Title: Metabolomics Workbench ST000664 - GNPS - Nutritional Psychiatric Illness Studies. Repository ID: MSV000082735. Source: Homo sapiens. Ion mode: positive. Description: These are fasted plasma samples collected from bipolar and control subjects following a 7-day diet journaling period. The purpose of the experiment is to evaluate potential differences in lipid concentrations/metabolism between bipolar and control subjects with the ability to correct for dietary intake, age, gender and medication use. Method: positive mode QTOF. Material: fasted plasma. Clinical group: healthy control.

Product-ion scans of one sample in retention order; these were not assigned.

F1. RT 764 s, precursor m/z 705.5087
<peak_mz>80.9489 184.0719 217.0148 411.0479 619.5198 620.5245 645.2977 647.5568 705.5128</peak_mz>
<i>4 2 1 1 1 16 1 36 100</i>

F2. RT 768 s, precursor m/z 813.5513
<peak_mz>128.9522 184.0730 217.0173 619.5247 647.5590 648.5550 649.5586 751.5320 751.5528 753.5247</peak_mz>
<i>2 33 62 100 8 9 16 3 2 6</i>

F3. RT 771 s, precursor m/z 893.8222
<peak_mz>59.0625 186.9964 268.9988 647.5554 699.4883 808.5837 828.6583 833.4781 858.7038 893.8229</peak_mz>
<i>6 3 11 7 3 11 5 7 7 100</i>

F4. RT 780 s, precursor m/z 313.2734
<peak_mz>57.0721 59.0625 91.0550 105.0291 149.0234 187.0318 205.0859 226.9864 269.0353 313.2731</peak_mz>
<i>3 4 55 5 68 3 18 6 6 100</i>

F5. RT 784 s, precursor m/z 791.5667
<peak_mz>195.0357 608.5673 647.5551 648.5582 649.5602 729.5311 731.5164 731.5435 731.5629 791.5721</peak_mz>
<i>81 4 21 100 5 6 7 9 5 39</i>

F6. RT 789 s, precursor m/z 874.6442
<peak_mz>217.0177 575.5018 577.5167 601.5184 603.5224 648.5804 680.6202 814.5079 857.7443 874.6473</peak_mz>
<i>48 17 10 17 3 2 100 2 2 91</i>

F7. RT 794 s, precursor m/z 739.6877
<peak_mz>59.0629 114.0936 619.5343 642.5400 680.4797 680.6215 681.6282 739.6892</peak_mz>
<i>24 1 1 3 4 14 9 100</i>

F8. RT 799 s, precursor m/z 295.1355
<peak_mz>59.0624 114.9523 116.9684 134.9789 152.9891 195.0361 237.0830 295.1367</peak_mz>
<i>1 1 49 6 2 93 100 4</i>

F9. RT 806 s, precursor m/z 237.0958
<peak_mz>88.9372 92.9325 114.9529 116.9684 134.9789 152.9889 195.0361</peak_mz>
<i>5 1 4 100 8 2 74</i>

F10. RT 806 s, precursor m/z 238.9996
<peak_mz>59.0530 88.9389 105.0351 116.9677 117.9735 163.0729 180.9750 196.0412 197.0399 238.9990</peak_mz>
<i>5 6 10 24 10 15 8 10 19 100</i>

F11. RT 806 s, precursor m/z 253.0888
<peak_mz>59.0630 88.9377 114.9528 116.9686 134.9784 152.9896 193.0035 195.0362 253.0886</peak_mz>
<i>42 2 2 67 7 3 1 100 12</i>

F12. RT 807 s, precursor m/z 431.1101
<peak_mz>116.9679 134.9776 152.9893 195.0353 237.0830 431.1106</peak_mz>
<i>15 3 2 71 100 12</i>

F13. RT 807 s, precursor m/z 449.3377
<peak_mz>59.0626 59.0885 195.0377 197.0386 244.9297 255.1172 269.0097 321.0107 449.3362</peak_mz>
<i>58 3 18 3 1 5 3 7 100</i>

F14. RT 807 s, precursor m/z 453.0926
<peak_mz>217.0179 217.1062 259.0632 277.0715 371.1657 408.9873 453.0923</peak_mz>
<i>32 1 100 2 3 1 33</i>

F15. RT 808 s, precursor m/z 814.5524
<peak_mz>184.0751 185.0720 217.0161 619.5219 620.5345 647.5584 648.5512 710.9128 754.5204 756.5493</peak_mz>
<i>34 6 45 22 62 100 11 6 9 14</i>

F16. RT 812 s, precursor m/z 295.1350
<peak_mz>59.0624 114.9524 116.9683 134.9782 152.9903 195.0360 237.0829 295.1361</peak_mz>
<i>1 1 48 6 2 91 100 4</i>

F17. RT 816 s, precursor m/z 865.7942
<peak_mz>59.0624 592.5411 647.5444 721.4745 780.5515 787.5836 805.4969 805.5930 807.5634 865.7923</peak_mz>
<i>7 3 4 2 14 2 2 6 3 100</i>

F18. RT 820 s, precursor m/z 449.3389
<peak_mz>59.0630 116.9676 195.0356 196.0386 197.0395 238.9942 254.9770 255.1864 344.9986 449.3359</peak_mz>
<i>83 3 15 4 4 4 3 3 4 100</i>

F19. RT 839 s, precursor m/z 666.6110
<peak_mz>147.1177 161.1310 175.1500 243.2114 257.2263 259.2411 369.3508 649.3873 649.5415 666.6185</peak_mz>
<i>2 2 1 1 1 1 100 1 2 33</i>

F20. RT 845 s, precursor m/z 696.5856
<peak_mz>100.1130 295.1897 579.5384 580.5212 580.5448 581.5380 636.4989 679.4059 679.5220 696.5889</peak_mz>
<i>7 2 10 1 1 97 3 4 2 100</i>

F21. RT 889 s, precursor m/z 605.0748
<peak_mz>217.0179 393.0316 411.0463 605.0760</peak_mz>
<i>100 1 88 11</i>

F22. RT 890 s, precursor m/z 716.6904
<peak_mz>59.0627 609.2363 631.5873 634.5432 647.5579 648.5564 681.4664 681.5216 699.6089 716.6897</peak_mz>
<i>22 1 2 2 8 9 1 1 1 100</i>

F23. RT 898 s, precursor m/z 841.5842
<peak_mz>217.0178 453.0906 647.5554 841.5833</peak_mz>
<i>49 1 100 79</i>

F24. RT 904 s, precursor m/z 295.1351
<peak_mz>59.0627 114.9526 116.9683 134.9782 152.9890 195.0359 237.0830 295.1359</peak_mz>
<i>1 1 51 6 2 93 100 4</i>

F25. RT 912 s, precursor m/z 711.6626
<peak_mz>59.0626 651.3102 711.6566</peak_mz>
<i>26 2 100</i>

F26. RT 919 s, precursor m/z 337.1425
<peak_mz>59.0630 174.9205 186.9955 201.0461 216.9480 276.9529 277.0264 279.0924 295.0357 337.1430</peak_mz>
<i>34 4 4 19 4 6 10 100 4 35</i>

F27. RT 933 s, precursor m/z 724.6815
<peak_mz>83.0878 100.1124 323.2253 324.2287 341.2348 342.2408 664.5209 664.9996 707.5007 724.6755</peak_mz>
<i>2 31 14 9 4 3 37 3 6 100</i>

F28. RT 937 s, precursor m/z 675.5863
<peak_mz>360.3523 640.6262 658.6365 675.5880</peak_mz>
<i>15 100 2 13</i>

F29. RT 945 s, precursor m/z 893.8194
<peak_mz>59.0626 268.9984 647.5532 699.4894 745.5706 808.5791 828.6576 833.4665 858.7018 893.8228</peak_mz>
<i>7 7 6 3 4 8 3 6 7 100</i>

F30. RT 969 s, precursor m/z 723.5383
<peak_mz>217.0176 323.2243 335.2162 341.2330 379.2519 397.2590 607.4846 608.5707 663.5205 723.5375</peak_mz>
<i>1 19 1 4 2 1 2 2 32 100</i>

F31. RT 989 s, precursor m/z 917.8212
<peak_mz>59.0630 517.2589 612.8837 613.8906 647.5512 648.5632 681.6168 832.5837 857.5505 917.8236</peak_mz>
<i>5 5 9 8 7 5 5 3 22 100</i>

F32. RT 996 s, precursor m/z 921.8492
<peak_mz>59.0626 297.2321 647.5508 861.5915 921.8552</peak_mz>
<i>6 1 3 4 100</i>

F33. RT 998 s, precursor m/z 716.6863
<peak_mz>59.0627 356.9815 609.2529 631.5920 634.5325 647.5418 647.5646 648.5638 699.4958 716.6899</peak_mz>
<i>20 1 1 1 2 3 4 6 1 100</i>

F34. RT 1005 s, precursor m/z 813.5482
<peak_mz>184.0727 217.0172 619.5253 628.5348 647.5665 648.5597 649.5628 751.5428 753.5192 813.5538</peak_mz>
<i>21 55 90 2 3 7 14 3 3 100</i>

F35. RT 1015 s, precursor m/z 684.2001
<peak_mz>59.0629 59.0836 60.0664 221.0817 237.0873 341.0204 355.0674 429.0858 624.3338 684.2010</peak_mz>
<i>100 1 5 1 1 16 11 25 3 98</i>

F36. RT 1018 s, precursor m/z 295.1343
<peak_mz>59.0629 114.9528 116.9682 134.9784 152.9891 195.0360 237.0831 295.1353</peak_mz>
<i>1 1 50 6 2 92 100 4</i>

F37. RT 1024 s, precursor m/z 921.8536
<peak_mz>59.0627 608.5713 647.5551 836.6066 836.6443 836.6781 861.5881 921.8553</peak_mz>
<i>7 1 2 1 1 1 3 100</i>

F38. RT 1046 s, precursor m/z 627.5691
<peak_mz>59.0629 195.0359 237.0812 239.0015 343.3048 592.5406 608.5601 609.0497 609.5729 627.5684</peak_mz>
<i>47 20 37 16 7 11 8 7 68 100</i>

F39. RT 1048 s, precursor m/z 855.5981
<peak_mz>259.0648 329.2418 411.2447 619.5240 647.5580 669.5387 751.5388 793.4814 795.4788 855.5964</peak_mz>
<i>89 3 2 47 4 8 20 2 6 100</i>

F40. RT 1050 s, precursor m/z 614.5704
<peak_mz>239.2354 313.2731 341.3042 577.6744 579.5300 597.5408 614.5673</peak_mz>
<i>1 13 15 1 100 3 7</i>

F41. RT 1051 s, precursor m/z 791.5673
<peak_mz>116.9679 167.0030 195.0351 391.2291 647.5601 648.5566 729.5388 731.5402 745.5234 791.5674</peak_mz>
<i>4 2 100 1 5 8 1 14 5 34</i>

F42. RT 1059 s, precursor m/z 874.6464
<peak_mz>217.0173 575.5001 577.5095 601.5182 680.6163 812.4725 874.6431</peak_mz>
<i>44 4 4 4 100 2 86</i>

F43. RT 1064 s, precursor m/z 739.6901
<peak_mz>59.0628 680.5954 680.6271 681.6157 739.6884</peak_mz>
<i>19 1 6 3 100</i>

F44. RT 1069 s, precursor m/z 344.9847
<peak_mz>104.9933 138.9657 180.9796 181.0135 199.0226 220.9651 262.9812 263.0181 328.0783 344.9866</peak_mz>
<i>31 3 5 10 9 6 100 7 8 94</i>

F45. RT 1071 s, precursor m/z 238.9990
<peak_mz>59.0529 98.9770 105.0341 116.9682 117.9718 163.0759 180.9779 196.0402 197.0415 238.9998</peak_mz>
<i>3 3 13 18 6 23 7 4 10 100</i>

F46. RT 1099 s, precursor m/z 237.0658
<peak_mz>88.9372 98.9761 114.9524 116.9681 134.9787 158.9966 159.0328 177.0068 195.0359 219.0533</peak_mz>
<i>6 48 5 100 9 26 13 5 90 5</i>

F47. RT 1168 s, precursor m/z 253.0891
<peak_mz>59.0629 88.9376 114.9521 116.9680 134.9783 152.9891 195.0355 253.0893</peak_mz>
<i>37 3 2 64 6 2 100 11</i>
